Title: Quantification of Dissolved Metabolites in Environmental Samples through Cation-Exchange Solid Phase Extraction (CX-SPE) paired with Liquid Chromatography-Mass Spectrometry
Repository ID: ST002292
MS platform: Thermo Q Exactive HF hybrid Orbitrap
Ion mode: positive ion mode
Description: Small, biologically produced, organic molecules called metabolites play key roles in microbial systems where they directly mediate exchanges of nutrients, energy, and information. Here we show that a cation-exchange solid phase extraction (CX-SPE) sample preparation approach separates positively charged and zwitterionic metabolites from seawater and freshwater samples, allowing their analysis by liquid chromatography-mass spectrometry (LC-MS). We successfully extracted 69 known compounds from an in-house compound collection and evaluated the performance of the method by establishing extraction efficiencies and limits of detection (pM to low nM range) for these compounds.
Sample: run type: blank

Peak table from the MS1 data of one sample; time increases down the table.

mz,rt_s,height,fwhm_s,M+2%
110.097,233,7.6e4,5,-
244.264,233,3.4e4,37,-
214.180,233,3.0e4,14,-
200.164,233,1.7e4,17,-
217.089,233,1.7e4,18,-
422.203,233,1.7e4,19,-
319.055,233,1.6e4,7,-
242.285,233,1.5e4,7,-
131.082,234,1.9e4,40,-
141.066,234,1.8e4,31,-
152.107,234,1.8e4,21,-
467.147,234,1.5e4,17,-
211.169,234,1.5e4,15,-
297.181,235,6.2e4,6,-
186.149,235,2.2e4,4,-
258.279,235,2.1e4,20,-
167.118,235,1.6e4,8,-
164.136,235,1.5e4,6,-
140.071,235,1.5e4,9,-
156.138,236,2.1e4,23,-
695.145,236,1.8e4,21,-
82.066,236,1.6e4,16,-
185.129,237,1.9e4,11,-
89.060,237,1.7e4,8,-
61.068,237,1.3e4,9,-
399.347,239,2.1e4,33,-
165.139,239,1.9e4,14,-
382.201,240,1.9e4,27,-
388.197,240,1.8e4,13,-
281.150,240,1.3e4,7,-
67.030,241,2.3e4,149,-
474.144,241,2.2e4,21,-
86.097,241,2.0e4,97,-
193.159,241,1.5e4,24,-
257.152,242,6.4e4,8,-
411.261,242,2.7e4,106,-
717.127,242,2.1e4,36,-
310.311,242,1.8e4,39,-
82.053,242,1.7e4,11,-
370.186,242,1.6e4,8,-
182.118,242,1.5e4,12,-
190.098,242,1.5e4,19,-
352.321,243,1.8e4,28,-
315.301,244,4.2e4,52,-
251.055,244,2.1e4,29,-
289.249,244,1.6e4,10,-
461.139,244,1.5e4,8,-
134.097,244,1.4e4,7,-
161.005,244,2.6e4,13,-
412.993,244,2.3e4,43,-
357.967,244,2.0e4,22,-
620.944,244,1.9e4,14,-
228.215,244,1.9e4,23,-
164.118,244,1.8e4,9,-
127.050,244,1.7e4,18,-
298.176,244,1.6e4,37,-
370.234,244,1.4e4,20,-
218.211,245,2.4e4,57,-
406.057,245,2.3e4,147,-
279.159,245,2.3e4,57,-
331.202,245,2.2e4,84,-
158.081,245,2.0e4,27,-
695.146,245,1.9e4,14,-
243.150,246,2.6e4,124,-
464.993,246,1.9e4,14,-
100.040,246,1.8e4,12,-
251.223,246,1.7e4,9,-
140.107,246,1.5e4,7,-
318.170,247,2.2e4,55,-
252.138,247,2.2e4,45,-
247.166,248,2.3e4,31,-
316.176,248,1.8e4,9,-
235.913,248,1.6e4,8,-
170.027,249,2.2e4,108,-
124.040,249,1.8e4,18,-
99.092,250,7.2e4,5,-
336.326,250,6.0e4,17,-
410.374,250,2.9e4,15,-
169.097,250,1.8e4,60,-
88.022,250,1.4e4,8,-
151.098,251,8.2e4,5,-
129.102,251,8.0e4,4,-
137.082,251,7.5e4,6,-
154.098,251,6.7e4,4,-
120.056,251,4.7e4,13,-
100.087,251,4.3e4,5,-
117.103,251,4.3e4,16,-
181.109,251,3.6e4,5,-
141.102,251,3.6e4,7,-
108.056,251,3.2e4,24,-
140.118,251,3.2e4,9,-
175.098,251,3.2e4,129,-
210.134,251,3.1e4,24,-
202.108,251,3.0e4,12,-
195.088,251,2.6e4,92,-
177.113,251,2.5e4,99,-
143.118,251,2.5e4,19,-
141.114,251,2.4e4,72,-
164.093,251,2.4e4,21,-
101.108,251,2.3e4,30,-
135.067,251,2.2e4,14,-
141.066,251,2.1e4,56,-
215.103,251,2.0e4,21,-
164.082,251,2.0e4,6,-
180.113,251,2.0e4,45,-
340.123,251,2.0e4,14,-
85.051,251,1.9e4,12,-
131.082,251,1.9e4,23,-
255.207,251,1.7e4,21,-
421.049,251,1.6e4,22,-
119.086,251,1.5e4,7,-
422.203,251,1.5e4,12,-
340.348,251,1.5e4,14,-
121.076,251,1.4e4,9,-
96.056,252,7.1e4,16,-
112.062,252,6.7e4,13,-
398.994,252,2.3e4,68,-
70.041,252,2.2e4,15,-
176.118,252,1.5e4,8,-
262.144,253,2.4e4,183,-
233.915,253,1.7e4,34,-
286.201,253,1.4e4,6,-
384.978,254,2.1e4,42,-
410.183,254,2.0e4,5,-
217.089,254,1.8e4,22,-
150.091,254,1.8e4,10,-
135.044,254,1.7e4,21,-
144.928,255,2.0e4,35,-
226.211,255,1.9e4,26,-
211.294,256,2.4e4,15,-
214.127,256,2.3e4,36,-
140.107,256,2.0e4,13,-
182.118,256,1.6e4,8,-
126.077,257,3.3e4,8,-
281.150,257,1.7e4,18,-
234.185,258,2.4e4,86,-
187.058,258,2.1e4,23,-
212.258,258,2.0e4,8,-
246.134,258,2.0e4,33,-
61.049,258,2.0e4,105,-
430.019,258,1.8e4,12,-
388.197,258,1.7e4,17,-
115.051,258,1.6e4,25,-
245.096,259,2.2e4,166,-
493.327,259,1.9e4,38,-
388.254,259,1.4e4,9,-
233.112,259,1.4e4,7,-
165.076,260,3.5e4,24,-
82.053,260,2.1e4,8,-
474.145,260,1.9e4,8,-
193.159,260,1.6e4,13,-
299.160,260,2.2e4,80,-
85.040,260,1.9e4,44,-
202.217,260,1.3e4,12,-
89.060,261,2.1e4,35,-
185.129,261,1.5e4,7,-
370.187,261,1.4e4,9,-
182.102,262,3.0e4,39,-
227.176,262,2.1e4,48,-
695.145,262,1.9e4,12,-
445.667,263,2.0e4,11,-
82.066,263,1.9e4,14,-
371.229,263,1.6e4,5,-
416.021,264,2.1e4,25,-
61.062,264,1.8e4,14,-
406.223,264,1.7e4,15,-
212.165,264,1.6e4,11,-
164.107,265,2.2e4,159,-
358.234,265,1.9e4,8,-
257.165,265,1.9e4,45,-
244.118,265,1.5e4,9,-
245.150,265,1.4e4,15,-
179.126,266,1.9e4,7,-
130.061,266,1.8e4,60,-
159.031,266,1.7e4,25,-
136.076,267,2.8e4,156,-
249.124,267,1.5e4,6,-
355.102,268,2.9e4,66,-
406.204,269,2.3e4,45,-
708.512,269,1.9e4,58,-
288.144,269,1.7e4,9,-
312.041,269,1.7e4,26,-
310.311,269,1.6e4,9,-
467.147,269,1.5e4,11,-
512.504,270,3.2e4,52,-
464.173,270,2.0e4,17,-
344.228,270,2.0e4,13,-
158.081,270,2.0e4,42,-
152.118,270,1.8e4,15,-
140.143,270,1.7e4,15,-
228.215,270,1.7e4,9,-
219.047,270,1.4e4,9,-
148.097,270,1.4e4,9,-
209.013,271,2.1e4,12,-
152.071,271,2.0e4,40,-
436.343,271,1.9e4,25,-
246.134,271,1.8e4,11,-
202.108,271,1.6e4,13,-
94.046,272,2.3e4,40,-
164.118,272,1.7e4,18,-
